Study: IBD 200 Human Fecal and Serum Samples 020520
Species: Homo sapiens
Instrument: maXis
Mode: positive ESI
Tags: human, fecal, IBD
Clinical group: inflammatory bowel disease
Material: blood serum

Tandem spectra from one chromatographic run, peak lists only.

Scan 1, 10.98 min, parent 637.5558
strong (>30%): 637.5479
medium (5-30%): 262.2502 399.1089 616.5994 635.3073 635.4109 635.5291
weak (<5%): 205.0843 323.1468 635.1265

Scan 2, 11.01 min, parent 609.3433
strong (>30%): 609.3359
medium (5-30%): 181.0850 182.0942 193.0829 235.1290 295.1578 351.1765 607.3801
weak (<5%): 247.0945 349.1993

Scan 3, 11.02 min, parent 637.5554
strong (>30%): 262.2520 637.5563
medium (5-30%): 124.0537 275.1669 345.1757 397.1385 402.9643 569.3234 635.3711 635.5356

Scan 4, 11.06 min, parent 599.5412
strong (>30%): 123.0469 124.0909 137.0592 140.0466 181.0835 193.0844 195.0997 237.1111 267.1183 301.1579 311.1437 325.1557 543.5159 596.3600 596.4932 597.3069 597.4870 597.5154

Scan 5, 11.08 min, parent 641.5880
strong (>30%): 641.5802
medium (5-30%): 639.5569
weak (<5%): 158.9631 181.0812 295.1530 353.1771 438.2110 638.5529 639.4047

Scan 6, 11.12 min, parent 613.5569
strong (>30%): 613.5479
medium (5-30%): 611.5331
weak (<5%): 165.0564 166.0956 209.0792 269.1110 297.1195 353.1924 367.1696 451.1935 610.3394 611.2833 611.3347

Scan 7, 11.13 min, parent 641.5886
strong (>30%): 123.0387 351.2039 638.5883 639.5680
medium (5-30%): 237.1043 345.1562 424.2015

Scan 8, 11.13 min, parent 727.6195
strong (>30%): 685.4272 727.6149
medium (5-30%): 184.0771 223.1015 293.1345 311.1460 384.1799 639.6025 686.4364 687.4269 724.6188 725.4816 725.6240

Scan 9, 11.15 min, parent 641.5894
strong (>30%): 132.1051 237.1076 638.5501 639.5347 639.5647
medium (5-30%): 181.0850 267.1173 295.1491 355.1535 638.3706

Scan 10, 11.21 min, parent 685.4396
strong (>30%): 683.5857

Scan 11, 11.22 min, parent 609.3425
strong (>30%): 607.5059
medium (5-30%): 90.9797 223.0942 311.1508 347.2684 409.2061 481.1482

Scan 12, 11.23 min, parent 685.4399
strong (>30%): 685.4289

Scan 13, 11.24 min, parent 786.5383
strong (>30%): 122.0973 124.0875 184.0737 607.3871
medium (5-30%): 125.0892 146.9830 495.2618 551.3232 552.3286 599.4957 608.3907 663.4474 664.4512 782.5553 783.5632
weak (<5%): 123.0995 185.0762 496.2628 553.3310 577.5033 600.4959 609.4073 665.4498 723.4880 724.4858 784.5659

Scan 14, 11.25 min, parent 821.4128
strong (>30%): 685.4301 686.4331
medium (5-30%): 184.0702 687.4374
weak (<5%): 146.9839 818.2124 818.6420

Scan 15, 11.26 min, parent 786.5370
strong (>30%): 124.0877 184.0738 607.3848 663.4462
medium (5-30%): 122.0970 125.0898 146.9819 495.2638 551.3247 552.3283 599.4911 608.3884 664.4510 723.4778 724.4921 782.5563 783.5623
weak (<5%): 123.0998 185.0778 496.2670 553.3306 577.5043 609.3898 665.4473 784.5756

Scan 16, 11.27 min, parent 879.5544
strong (>30%): 217.1031
medium (5-30%): 215.0896 215.1223 219.1014 305.9740 808.5735
weak (<5%): 749.5095

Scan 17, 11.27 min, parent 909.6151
strong (>30%): 124.0880 247.1657
medium (5-30%): 206.1354 216.9212 245.0979 248.1624 250.1746 251.1236 685.4235 721.4671 780.5403 781.5540 838.4899 907.5963

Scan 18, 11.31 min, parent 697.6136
strong (>30%): 695.5933 697.6044
medium (5-30%): 279.1222 694.6087 695.3882
weak (<5%): 123.0417

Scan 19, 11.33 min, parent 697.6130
strong (>30%): 329.1718 351.1770 367.1685 694.6075 695.3574 695.4355 695.5853
medium (5-30%): 237.1260 502.2412 677.5779 694.5070

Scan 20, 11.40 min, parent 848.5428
strong (>30%): 721.4709 780.5415 781.5421
medium (5-30%): 146.9817 597.4791 598.4810 722.4734 782.5529
weak (<5%): 86.0981 158.9675 500.3155 575.4948 576.4941 597.4094 615.4855 723.4847 783.5601 845.5830

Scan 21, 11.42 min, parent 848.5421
strong (>30%): 780.5419 781.5450
medium (5-30%): 146.9822 597.4798 721.4720 722.4708 723.4824 782.5528 783.5646
weak (<5%): 86.0963 575.5167 598.4828 599.5015

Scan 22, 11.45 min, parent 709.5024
strong (>30%): 641.5058 642.5090
medium (5-30%): 123.0416 237.1180 309.1595 339.1476 351.1847 516.3156 643.5112 647.4589 707.1600
weak (<5%): 295.1448 707.4867

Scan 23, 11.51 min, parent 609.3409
strong (>30%): 609.3331
medium (5-30%): 121.0580 137.0529 181.0842 197.0808 210.0831 235.0928 239.0899 251.1214 267.0794 267.1163 293.1362 351.1742 365.2485 381.1827 607.3192
weak (<5%): 403.1719 606.3384

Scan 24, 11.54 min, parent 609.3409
strong (>30%): 609.3336
medium (5-30%): 90.9750 132.0996 226.9516 237.1097 265.1089 309.1639 324.1501 337.1550 407.2043 606.4355 607.3163 607.5095

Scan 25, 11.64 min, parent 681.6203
strong (>30%): 681.6102
medium (5-30%): 123.0435 237.1066 267.1245 277.1360 323.1480 325.1576 339.1409 351.1760 407.1954 679.3182 679.4200 679.5870

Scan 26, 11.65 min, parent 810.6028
strong (>30%): 184.0733
medium (5-30%): 146.9803 185.0773 749.5069 806.5588 808.5718
weak (<5%): 86.0994 325.1536 465.2315 597.4792 623.4922 625.5046 626.5121 670.5985 671.6046 672.6161 747.4938 748.4869 750.5103 780.5338 807.5639 808.6769

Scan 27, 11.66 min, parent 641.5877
strong (>30%): 639.5620
medium (5-30%): 123.0443 209.0825 264.2670 277.1738 293.0964 295.1503 305.1281 365.1849 437.1945 638.5585 639.3889

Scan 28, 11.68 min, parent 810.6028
strong (>30%): 184.0725
medium (5-30%): 146.9831 625.5084 807.5618 808.5646
weak (<5%): 86.0952 185.0790 509.2937 623.4858 624.5006 626.5188 670.6103 671.6014 672.6190 673.6149 749.5118 806.5541 807.6710

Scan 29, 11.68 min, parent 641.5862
strong (>30%): 123.0441 639.5546
medium (5-30%): 137.0572 238.1085 251.1246 335.1329 638.5624

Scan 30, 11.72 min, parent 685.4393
strong (>30%): 683.6201
medium (5-30%): 132.9899 353.1539 355.1404 359.0456 367.1667 369.1784 424.2219 681.5857 682.6077 683.3104 683.3596 683.4363
weak (<5%): 184.0737 357.1991
